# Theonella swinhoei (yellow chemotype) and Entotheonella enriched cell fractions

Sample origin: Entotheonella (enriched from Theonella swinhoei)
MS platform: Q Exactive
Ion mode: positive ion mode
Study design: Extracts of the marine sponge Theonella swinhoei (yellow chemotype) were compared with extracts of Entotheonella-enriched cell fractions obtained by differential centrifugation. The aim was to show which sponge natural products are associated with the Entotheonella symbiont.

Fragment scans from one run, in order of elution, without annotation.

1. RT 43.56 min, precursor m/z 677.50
[149.023,999]
[150.027,225]
[157.122,133]
[167.034,94]
[175.133,304]
[233.175,102]
[258.148,49]
[288.289,230]
[309.201,72]
[393.297,265]

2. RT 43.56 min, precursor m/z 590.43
[149.023,327]
[157.122,149]
[175.133,269]
[199.169,819]
[202.985,167]
[217.999,288]
[227.200,999]
[315.111,116]
[330.123,338]
[353.126,224]

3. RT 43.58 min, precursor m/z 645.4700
[149.023,999]
[157.123,255]
[175.133,656]
[193.966,263]
[211.977,387]
[233.174,214]
[253.140,110]
[284.295,783]
[285.298,538]
[413.266,131]

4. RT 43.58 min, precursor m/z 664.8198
[149.023,131]
[157.122,78]
[171.138,102]
[175.133,167]
[199.169,924]
[200.173,148]
[227.201,999]
[228.204,183]
[255.232,130]
[359.028,159]

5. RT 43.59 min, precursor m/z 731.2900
[233.175,495]
[310.159,533]
[329.177,402]
[338.342,319]
[341.305,677]
[413.266,287]
[416.147,323]
[472.234,320]
[477.193,375]
[729.512,999]

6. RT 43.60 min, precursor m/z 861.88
[246.990,327]
[265.962,484]
[266.958,665]
[341.305,999]
[348.102,876]
[357.209,950]
[372.893,414]
[416.146,712]
[505.223,439]
[550.236,423]

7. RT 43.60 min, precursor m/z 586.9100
[149.023,999]
[175.133,346]
[217.998,669]
[218.995,410]
[227.201,345]
[315.148,455]
[330.123,689]
[331.122,358]
[357.208,887]
[375.219,337]

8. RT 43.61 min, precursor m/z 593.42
[149.023,470]
[199.169,690]
[217.998,999]
[218.995,357]
[227.200,828]
[285.010,727]
[315.148,403]
[330.123,981]
[331.122,432]
[353.127,333]

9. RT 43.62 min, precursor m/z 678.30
[147.065,359]
[149.023,289]
[171.138,97]
[175.133,152]
[199.169,903]
[227.201,999]
[233.174,63]
[255.232,118]
[288.289,116]
[393.298,194]

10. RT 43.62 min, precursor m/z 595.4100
[149.023,999]
[217.998,148]
[315.147,114]
[330.123,89]
[339.198,157]
[353.127,89]
[357.209,661]
[358.211,104]
[375.219,220]
[505.225,151]

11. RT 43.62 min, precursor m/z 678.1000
[147.065,318]
[149.023,498]
[150.027,117]
[157.122,99]
[175.133,230]
[199.169,853]
[227.201,999]
[255.232,128]
[288.289,184]
[393.298,236]

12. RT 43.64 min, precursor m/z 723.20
[157.123,124]
[171.138,703]
[175.133,308]
[199.169,124]
[227.201,158]
[255.232,999]
[301.141,158]
[393.298,184]
[413.266,521]
[414.269,149]

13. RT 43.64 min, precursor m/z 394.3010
[57.071,118]
[58.074,28]
[71.086,148]
[72.090,37]
[149.023,999]
[150.027,527]
[151.029,67]
[167.034,27]
[168.037,13]

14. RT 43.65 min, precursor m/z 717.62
[149.023,314]
[167.034,39]
[175.133,80]
[227.201,57]
[233.175,35]
[267.268,119]
[285.279,122]
[341.305,999]
[342.308,250]
[416.147,35]

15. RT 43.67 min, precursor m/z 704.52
[149.023,999]
[150.027,332]
[175.133,373]
[285.009,631]
[299.062,545]
[312.326,433]
[355.070,557]
[356.071,283]
[359.028,600]
[360.028,301]

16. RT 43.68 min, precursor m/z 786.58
[189.016,37]
[281.172,55]
[301.141,143]
[302.144,79]
[393.297,999]
[394.301,931]
[395.304,191]
[413.266,389]
[414.269,415]
[415.272,85]

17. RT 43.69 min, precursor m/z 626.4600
[149.023,639]
[157.122,201]
[175.133,453]
[223.064,128]
[227.201,999]
[233.175,164]
[285.010,256]
[299.062,185]
[355.070,348]
[359.029,149]

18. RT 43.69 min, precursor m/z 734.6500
[157.122,30]
[174.992,27]
[175.133,70]
[249.257,35]
[267.268,234]
[268.271,49]
[285.279,84]
[341.305,999]
[342.308,249]
[343.311,27]

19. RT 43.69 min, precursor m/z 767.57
[167.034,405]
[168.038,49]
[281.174,46]
[330.123,33]
[341.305,42]
[357.209,40]
[393.297,660]
[394.301,999]
[395.304,542]
[396.306,76]

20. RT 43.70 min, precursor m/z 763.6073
[57.034,21]
[59.050,111]
[71.086,26]
[111.044,12]
[129.054,41]
[149.023,12]
[281.172,101]
[393.297,999]
[394.301,259]
[395.303,25]

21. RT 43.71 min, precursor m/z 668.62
[149.023,737]
[175.133,512]
[275.273,549]
[285.010,569]
[293.284,464]
[298.310,999]
[299.061,368]
[310.310,839]
[355.070,480]
[359.028,971]

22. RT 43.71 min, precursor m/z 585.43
[149.023,940]
[217.998,559]
[218.995,325]
[227.200,469]
[315.147,643]
[330.123,591]
[331.121,324]
[333.158,402]
[357.208,999]
[375.219,319]

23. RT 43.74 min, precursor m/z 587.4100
[149.023,999]
[217.998,437]
[218.995,334]
[315.148,413]
[330.123,505]
[331.121,360]
[333.158,302]
[339.197,275]
[357.208,947]
[375.219,327]

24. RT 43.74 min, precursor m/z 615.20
[149.023,909]
[263.058,456]
[306.102,473]
[307.099,506]
[316.014,616]
[317.012,510]
[319.011,899]
[341.993,999]
[342.992,780]
[344.991,810]

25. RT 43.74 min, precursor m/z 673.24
[227.200,999]
[233.174,341]
[284.295,251]
[285.009,215]
[334.914,445]
[341.305,205]
[355.070,277]
[356.071,212]
[357.067,227]
[393.298,820]

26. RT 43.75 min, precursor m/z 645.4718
[149.023,891]
[157.122,436]
[175.133,999]
[193.966,191]
[211.977,383]
[233.174,295]
[284.295,877]
[285.298,599]
[308.935,162]
[643.464,129]

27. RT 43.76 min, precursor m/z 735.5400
[157.122,24]
[175.133,65]
[233.175,25]
[249.258,33]
[267.268,226]
[268.271,50]
[285.279,87]
[341.305,999]
[342.308,276]
[343.311,40]

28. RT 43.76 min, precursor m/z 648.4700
[233.175,999]
[251.186,77]
[259.997,83]
[291.216,97]
[309.227,184]
[318.919,241]
[393.297,635]
[394.300,157]
[463.317,80]
[563.373,91]

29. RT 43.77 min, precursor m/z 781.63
[167.034,55]
[168.037,18]
[189.016,17]
[241.179,16]
[281.172,42]
[301.141,104]
[357.208,24]
[393.297,999]
[413.266,454]

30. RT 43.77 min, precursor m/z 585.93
[149.023,947]
[217.999,491]
[218.995,348]
[227.200,446]
[315.147,627]
[330.123,480]
[331.121,314]
[333.158,370]
[357.208,999]
[375.218,397]

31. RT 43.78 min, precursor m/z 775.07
[202.985,251]
[301.141,284]
[339.197,288]
[357.208,999]
[358.212,261]
[375.219,291]
[413.266,758]
[414.269,983]
[415.272,304]
[505.224,422]

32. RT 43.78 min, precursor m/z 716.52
[227.200,48]
[233.175,45]
[249.257,35]
[267.268,140]
[268.271,22]
[285.278,104]
[286.281,17]
[341.305,999]
[342.308,191]
[679.459,16]

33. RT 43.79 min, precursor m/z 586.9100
[129.055,289]
[149.023,926]
[217.999,355]
[218.995,330]
[315.148,344]
[330.123,365]
[331.121,346]
[333.158,279]
[357.208,999]
[375.219,387]

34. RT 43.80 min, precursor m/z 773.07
[217.998,63]
[301.141,245]
[302.144,52]
[330.123,80]
[331.121,68]
[357.208,114]
[413.266,999]
[414.269,315]
[415.273,56]
[427.233,51]

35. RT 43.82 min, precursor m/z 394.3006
[57.071,123]
[58.074,31]
[71.086,150]
[72.090,39]
[149.023,999]
[150.027,560]
[151.028,84]
[167.034,19]
[168.038,11]

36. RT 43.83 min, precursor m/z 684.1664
[149.023,429]
[175.133,328]
[225.043,259]
[285.010,455]
[299.061,275]
[312.326,999]
[313.329,297]
[355.070,302]
[359.028,752]
[372.894,307]

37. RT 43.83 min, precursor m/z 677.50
[149.023,999]
[150.027,187]
[157.122,199]
[167.034,89]
[175.133,506]
[233.175,189]
[288.289,270]
[309.202,166]
[320.256,79]
[393.297,544]

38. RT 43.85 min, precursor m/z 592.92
[199.169,262]
[202.985,260]
[217.999,999]
[218.995,438]
[227.200,322]
[285.010,413]
[330.123,992]
[331.122,510]
[346.045,247]
[348.134,279]

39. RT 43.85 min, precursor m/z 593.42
[199.169,230]
[202.985,257]
[217.998,999]
[218.995,352]
[227.200,261]
[285.010,422]
[322.024,246]
[330.123,959]
[331.122,455]
[348.134,299]

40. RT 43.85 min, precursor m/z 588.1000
[129.055,271]
[149.023,951]
[202.985,226]
[217.998,512]
[218.995,408]
[315.148,239]
[330.123,442]
[331.122,401]
[357.208,999]
[375.219,309]

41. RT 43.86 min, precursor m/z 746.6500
[157.122,203]
[175.133,624]
[233.175,263]
[241.180,999]
[259.190,820]
[341.305,432]
[377.324,232]
[416.147,506]
[457.265,214]
[555.321,285]

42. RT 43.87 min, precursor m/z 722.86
[149.023,615]
[157.122,414]
[171.138,267]
[175.133,999]
[227.200,236]
[233.175,453]
[255.232,373]
[393.297,518]
[413.266,666]
[414.269,203]

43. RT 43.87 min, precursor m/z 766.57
[167.034,87]
[281.172,36]
[282.175,20]
[357.208,22]
[393.297,999]
[394.301,828]
[395.304,165]
[396.306,22]

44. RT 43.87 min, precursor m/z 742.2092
[157.122,144]
[175.133,390]
[233.174,148]
[310.159,161]
[341.305,217]
[381.297,981]
[382.301,999]
[383.303,205]
[543.319,135]
[655.447,124]

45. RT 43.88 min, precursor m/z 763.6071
[57.071,11]
[59.050,88]
[71.086,26]
[111.044,14]
[117.091,11]
[129.055,50]
[281.172,116]
[393.297,999]
[394.301,257]
[395.304,23]

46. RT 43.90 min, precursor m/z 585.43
[129.055,256]
[149.023,873]
[217.998,542]
[218.995,326]
[227.201,395]
[315.148,416]
[330.123,507]
[331.121,294]
[357.208,999]
[375.219,332]

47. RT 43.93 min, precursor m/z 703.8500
[149.023,999]
[150.027,272]
[175.133,136]
[285.009,229]
[299.061,187]
[312.326,248]
[355.070,190]
[356.070,100]
[359.028,250]
[393.297,163]

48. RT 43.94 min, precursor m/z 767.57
[167.034,611]
[168.037,49]
[217.999,52]
[330.124,67]
[341.305,69]
[357.207,108]
[393.297,688]
[394.301,999]
[395.304,495]
[396.306,91]

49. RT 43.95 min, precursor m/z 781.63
[167.034,73]
[168.037,21]
[189.016,13]
[241.179,11]
[259.191,10]
[281.172,35]
[301.141,111]
[357.208,30]
[393.297,999]
[413.266,471]

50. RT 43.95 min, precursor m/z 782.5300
[167.034,19]
[189.016,17]
[281.172,40]
[301.141,124]
[302.145,17]
[357.208,18]
[393.297,999]
[394.300,184]
[413.266,459]
[414.269,111]

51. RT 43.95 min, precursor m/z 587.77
[129.055,245]
[149.023,999]
[175.133,235]
[217.998,573]
[218.995,422]
[330.123,574]
[331.121,340]
[357.208,981]
[367.137,220]
[375.219,393]

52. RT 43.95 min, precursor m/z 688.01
[233.175,999]
[263.237,599]
[285.010,575]
[298.310,663]
[341.305,706]
[359.028,945]
[360.029,631]
[389.160,742]
[393.297,618]
[462.189,794]

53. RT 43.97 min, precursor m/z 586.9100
[129.055,264]
[149.023,999]
[217.999,457]
[218.995,376]
[227.201,352]
[330.123,536]
[331.121,365]
[339.197,251]
[357.208,925]
[375.219,319]

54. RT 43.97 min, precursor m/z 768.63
[167.034,999]
[168.037,134]
[338.190,117]
[341.305,231]
[357.209,157]
[375.218,71]
[393.295,82]
[394.302,106]
[395.302,122]
[396.306,48]

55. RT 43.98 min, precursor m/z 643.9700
[149.023,150]
[157.122,84]
[175.133,204]
[211.976,79]
[233.175,62]
[284.294,999]
[285.298,266]
[341.305,42]
[641.459,69]
[642.466,57]

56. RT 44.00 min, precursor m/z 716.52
[149.023,80]
[151.148,24]
[175.133,15]
[249.258,29]
[267.268,124]
[268.272,18]
[285.279,122]
[286.282,22]
[341.305,999]
[342.308,186]

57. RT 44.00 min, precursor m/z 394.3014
[57.071,116]
[58.074,26]
[71.086,141]
[72.090,37]
[149.023,999]
[150.027,570]
[151.028,74]
[167.034,22]
[168.037,11]

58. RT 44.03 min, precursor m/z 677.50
[149.023,999]
[150.027,172]
[157.122,175]
[167.034,110]
[175.133,436]
[233.175,136]
[288.289,224]
[309.201,84]
[341.304,138]
[393.298,299]

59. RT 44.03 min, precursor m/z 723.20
[157.122,355]
[175.133,999]
[227.200,182]
[233.175,380]
[255.232,185]
[301.141,193]
[341.305,202]
[393.297,405]
[413.266,636]
[414.270,191]

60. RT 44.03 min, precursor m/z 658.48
[227.201,815]
[233.175,999]
[284.295,257]
[301.141,309]
[341.305,525]
[389.252,314]
[447.294,391]
[505.334,419]
[563.375,368]
[621.417,405]

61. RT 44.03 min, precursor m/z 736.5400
[175.133,27]
[249.257,39]
[267.268,217]
[268.271,63]
[285.278,91]
[286.281,20]
[341.305,999]
[342.308,329]
[343.311,56]
[393.297,19]

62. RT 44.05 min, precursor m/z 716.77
[149.023,49]
[151.148,19]
[165.164,12]
[249.258,33]
[267.268,127]
[268.272,18]
[285.279,113]
[286.281,17]
[341.305,999]
[342.308,190]

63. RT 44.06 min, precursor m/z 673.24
[227.201,999]
[233.175,392]
[284.294,322]
[285.009,194]
[299.062,201]
[341.305,312]
[355.070,229]
[356.070,241]
[357.068,199]
[393.298,464]

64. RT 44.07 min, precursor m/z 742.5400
[175.133,129]
[238.025,80]
[338.192,80]
[341.305,306]
[356.212,138]
[357.210,116]
[381.297,927]
[382.301,999]
[383.304,189]
[430.249,263]

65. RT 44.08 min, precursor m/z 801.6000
[167.034,300]
[168.037,65]
[171.005,17]
[189.016,28]
[301.141,243]
[339.198,17]
[357.209,55]
[358.213,10]
[413.266,999]

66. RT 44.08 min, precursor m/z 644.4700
[149.023,183]
[157.122,100]
[175.133,242]
[211.977,56]
[233.175,86]
[253.142,46]
[284.294,999]
[285.298,266]
[413.266,49]
[642.464,53]

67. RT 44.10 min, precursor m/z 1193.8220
[149.023,352]
[150.027,113]
[151.028,25]
[167.034,44]
[171.005,97]
[189.016,112]
[301.141,435]
[302.144,68]
[413.266,999]
[414.269,244]

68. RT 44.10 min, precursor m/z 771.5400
[171.005,27]
[189.016,44]
[301.141,259]
[302.144,54]
[338.190,20]
[341.303,31]
[357.208,35]
[413.266,999]
[414.269,268]
[415.271,26]

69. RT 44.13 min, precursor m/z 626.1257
[149.023,966]
[157.122,328]
[175.133,646]
[227.200,999]
[233.175,196]
[285.009,278]
[299.062,163]
[355.070,315]
[359.027,187]
[531.257,161]

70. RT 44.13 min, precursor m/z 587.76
[149.023,999]
[175.133,640]
[217.998,430]
[218.995,334]
[330.123,448]
[331.120,300]
[337.180,347]
[357.209,634]
[367.136,528]
[533.235,442]

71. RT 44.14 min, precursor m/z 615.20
[149.023,953]
[175.133,695]
[307.100,645]
[316.014,585]
[317.012,626]
[319.011,594]
[341.993,999]
[342.992,824]
[344.990,476]
[351.090,429]

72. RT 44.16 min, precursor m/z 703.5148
[149.023,999]
[150.027,244]
[167.034,90]
[175.133,100]
[285.009,126]
[299.061,112]
[312.326,180]
[355.070,115]
[359.028,114]
[393.297,98]

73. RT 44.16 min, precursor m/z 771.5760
[59.050,427]
[71.086,128]
[149.023,254]
[150.027,105]
[171.006,166]
[189.016,244]
[301.141,686]
[302.145,131]
[413.266,999]
[414.270,319]

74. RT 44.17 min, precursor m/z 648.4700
[233.175,999]
[234.178,150]
[251.186,141]
[291.216,263]
[318.921,191]
[341.304,354]
[393.297,547]
[413.265,170]
[563.373,166]
[621.417,198]

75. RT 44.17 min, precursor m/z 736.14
[175.133,26]
[249.257,38]
[267.268,233]
[268.271,56]
[285.279,82]
[286.281,21]
[341.305,999]
[342.308,296]
[343.311,49]
[393.297,21]

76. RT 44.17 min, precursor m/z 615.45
[149.023,999]
[157.122,372]
[175.133,854]
[256.263,664]
[307.099,557]
[317.011,478]
[319.010,579]
[341.993,725]
[342.991,613]
[344.991,610]

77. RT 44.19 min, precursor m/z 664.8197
[149.023,300]
[157.122,197]
[171.138,726]
[175.133,507]
[227.201,197]
[233.175,217]
[255.232,999]
[256.235,219]
[308.092,165]
[359.028,346]

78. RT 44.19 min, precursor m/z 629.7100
[175.133,859]
[223.064,199]
[227.201,999]
[233.175,401]
[285.009,320]
[299.062,241]
[355.070,514]
[356.071,212]
[359.028,210]
[413.266,427]

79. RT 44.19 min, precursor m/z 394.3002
[57.071,110]
[58.074,32]
[71.086,146]
[72.090,41]
[149.023,999]
[150.027,563]
[151.028,74]
[167.034,28]
[168.037,14]

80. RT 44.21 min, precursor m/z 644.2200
[149.023,312]
[157.122,169]
[175.133,430]
[211.977,125]
[233.175,132]
[253.141,72]
[284.295,999]
[285.298,268]
[413.266,112]
[642.462,116]

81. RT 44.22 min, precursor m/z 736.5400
[175.133,45]
[249.258,35]
[267.268,217]
[268.272,67]
[285.279,85]
[341.305,999]
[342.308,326]
[343.311,53]
[348.287,26]
[393.297,36]

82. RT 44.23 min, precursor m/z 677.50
[149.023,999]
[150.027,150]
[157.122,166]
[167.034,115]
[175.133,403]
[233.174,128]
[288.290,189]
[320.256,87]
[341.305,145]
[393.299,218]

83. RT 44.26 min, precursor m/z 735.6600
[175.133,62]
[233.174,29]
[249.258,39]
[267.268,222]
[268.271,58]
[285.279,86]
[341.305,999]
[342.308,286]
[343.310,42]
[393.297,63]

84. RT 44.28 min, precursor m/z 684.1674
[149.023,999]
[157.122,213]
[175.133,516]
[285.009,360]
[299.061,228]
[310.310,295]
[312.326,281]
[341.305,227]
[355.069,265]
[359.028,661]

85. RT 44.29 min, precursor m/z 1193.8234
[149.023,243]
[150.027,67]
[167.034,28]
[171.005,104]
[189.016,117]
[301.141,405]
[302.144,64]
[413.266,999]
[414.269,223]
[415.272,23]

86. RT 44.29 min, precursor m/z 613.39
[149.023,442]
[175.133,575]
[227.200,525]
[285.009,302]
[299.062,999]
[300.062,323]
[316.013,302]
[341.993,516]
[342.990,343]
[355.069,419]

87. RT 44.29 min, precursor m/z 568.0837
[149.023,669]
[157.122,277]
[175.133,500]
[227.200,999]
[228.204,159]
[233.175,136]
[341.304,181]
[407.817,262]
[425.828,313]
[481.816,147]

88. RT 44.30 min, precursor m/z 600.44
[175.133,999]
[233.174,346]
[263.057,195]
[319.010,310]
[321.007,203]
[330.124,280]
[344.991,298]
[413.265,485]
[447.293,190]
[598.438,245]

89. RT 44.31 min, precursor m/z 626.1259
[149.023,962]
[157.122,310]
[167.034,159]
[175.133,733]
[227.201,999]
[233.175,291]
[285.010,258]
[299.062,204]
[355.069,340]
[359.029,172]

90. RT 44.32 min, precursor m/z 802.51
[167.034,53]
[168.037,18]
[171.005,36]
[189.016,37]
[301.141,261]
[302.143,24]
[357.209,28]
[413.266,999]
[414.270,209]

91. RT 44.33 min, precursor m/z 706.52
[149.023,999]
[157.122,182]
[175.133,435]
[233.175,141]
[285.009,139]
[341.305,134]
[348.286,154]
[355.070,127]
[357.069,139]
[413.265,215]

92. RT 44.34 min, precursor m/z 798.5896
[57.071,93]
[71.086,150]
[149.023,999]
[150.027,87]
[167.034,113]

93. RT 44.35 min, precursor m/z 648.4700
[149.023,767]
[157.122,473]
[159.138,87]
[175.133,999]
[176.137,105]
[227.201,433]
[233.175,371]
[291.216,95]
[338.342,110]
[393.297,140]

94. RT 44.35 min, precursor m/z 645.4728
[149.023,910]
[157.122,448]
[175.133,999]
[193.966,176]
[211.977,263]
[233.175,293]
[253.141,209]
[284.294,275]
[285.297,204]
[413.266,311]

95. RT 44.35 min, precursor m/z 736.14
[167.034,50]
[175.133,133]
[233.175,53]
[267.268,221]
[268.271,67]
[285.279,85]
[341.305,999]
[342.308,307]
[348.288,69]
[393.298,124]

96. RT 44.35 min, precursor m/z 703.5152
[149.023,999]
[150.027,253]
[167.034,95]
[285.009,108]
[299.062,81]
[312.326,222]
[355.070,120]
[359.028,115]
[393.297,234]
[394.301,74]

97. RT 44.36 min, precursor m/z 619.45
[175.133,209]
[199.169,893]
[200.173,123]
[227.201,999]
[228.204,144]
[255.232,167]
[275.273,189]
[293.283,151]
[310.310,264]
[312.326,126]

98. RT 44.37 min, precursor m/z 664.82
[149.023,999]
[157.122,408]
[171.138,675]
[175.133,867]
[227.200,899]
[233.175,350]
[255.232,806]
[256.236,198]
[359.028,495]
[393.297,203]

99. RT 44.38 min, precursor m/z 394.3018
[57.071,125]
[58.074,28]
[71.086,145]
[72.090,45]
[149.023,999]
[150.027,539]
[151.028,76]
[167.034,22]
[168.037,14]

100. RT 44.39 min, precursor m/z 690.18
[149.023,999]
[157.122,133]
[167.034,142]
[175.133,364]
[233.175,142]
[332.292,238]
[381.297,664]
[382.301,152]
[393.297,122]
[413.266,159]

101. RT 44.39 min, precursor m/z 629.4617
[175.133,681]
[227.201,999]
[228.204,179]
[233.175,338]
[285.010,289]
[299.061,205]
[355.070,447]
[356.071,190]
[359.028,166]
[413.266,436]

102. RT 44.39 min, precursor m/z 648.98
[149.023,550]
[157.122,477]
[159.138,109]
[167.034,81]
[175.133,999]
[227.201,643]
[228.204,100]
[233.175,413]
[393.297,165]
[413.267,95]

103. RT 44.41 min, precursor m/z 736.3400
[157.122,104]
[167.034,105]
[175.133,259]
[233.175,109]
[267.268,204]
[341.305,999]
[342.308,289]
[348.287,188]
[393.297,210]
[462.189,94]

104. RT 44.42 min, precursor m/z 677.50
[149.023,999]
[150.027,126]
[157.122,222]
[167.034,128]
[175.133,541]
[233.175,190]
[288.290,219]
[309.200,78]
[320.256,102]
[393.298,345]

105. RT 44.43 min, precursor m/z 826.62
[175.133,96]
[199.169,121]
[227.201,999]
[228.204,473]
[229.206,62]
[255.232,137]
[256.235,67]
[413.268,51]
[437.192,65]
[485.256,47]

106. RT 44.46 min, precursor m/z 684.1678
[149.023,999]
[157.122,270]
[175.133,647]
[233.175,245]
[285.010,342]
[310.310,274]
[312.326,473]
[355.070,285]
[359.028,688]
[413.266,381]

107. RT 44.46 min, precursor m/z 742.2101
[157.122,257]
[175.133,622]
[233.175,246]
[299.062,226]
[301.141,264]
[359.028,215]
[381.297,539]
[382.301,562]
[413.266,999]
[414.269,270]

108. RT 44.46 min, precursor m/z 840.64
[175.133,15]
[199.169,118]
[200.173,17]
[227.201,999]
[228.204,147]
[255.232,140]
[256.235,24]
[413.266,20]
[449.339,11]

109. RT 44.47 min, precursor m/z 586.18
[133.086,96]
[149.023,555]
[157.122,281]
[175.133,589]
[227.201,999]
[228.204,174]
[233.174,132]
[330.123,113]
[357.210,147]
[413.265,180]

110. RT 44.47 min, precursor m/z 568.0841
[149.023,699]
[157.122,262]
[175.133,390]
[195.084,144]
[227.200,999]
[233.174,139]
[333.097,145]
[358.196,340]
[389.161,156]
[425.828,228]

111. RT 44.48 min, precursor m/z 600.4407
[175.133,999]
[233.175,404]
[301.141,149]
[330.124,156]
[344.990,156]
[413.266,719]
[414.270,180]
[447.292,183]
[505.334,161]
[598.439,180]

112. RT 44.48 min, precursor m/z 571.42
[175.133,905]
[182.190,511]
[195.084,202]
[227.201,492]
[233.175,359]
[301.141,205]
[333.098,164]
[358.196,377]
[389.160,204]
[413.266,999]

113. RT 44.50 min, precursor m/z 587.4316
[149.023,999]
[157.122,473]
[175.133,979]
[227.201,232]
[228.204,173]
[233.176,282]
[353.126,164]
[357.208,156]
[367.135,214]
[413.266,623]

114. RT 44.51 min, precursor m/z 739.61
[175.133,183]
[227.200,73]
[233.175,80]
[301.141,80]
[348.287,351]
[349.291,85]
[381.297,999]
[382.301,234]
[413.266,246]
[737.500,101]

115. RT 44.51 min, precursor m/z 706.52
[149.023,999]
[157.122,229]
[175.133,529]
[233.175,198]
[312.326,169]
[313.329,196]
[348.287,168]
[361.026,177]
[393.297,170]
[413.266,275]

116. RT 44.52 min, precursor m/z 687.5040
[233.175,805]
[285.010,551]
[310.310,396]
[341.305,365]
[355.070,575]
[359.028,999]
[360.029,566]
[361.026,500]
[393.298,559]
[413.266,440]

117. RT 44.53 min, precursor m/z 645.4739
[149.023,555]
[157.123,373]
[175.133,999]
[176.137,56]
[233.175,319]
[253.141,186]
[301.141,96]
[338.341,115]
[393.297,105]
[413.268,261]

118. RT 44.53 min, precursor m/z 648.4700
[149.023,436]
[157.122,356]
[175.133,788]
[176.137,80]
[227.201,999]
[228.204,105]
[233.175,291]
[338.342,122]
[393.297,148]
[413.267,75]
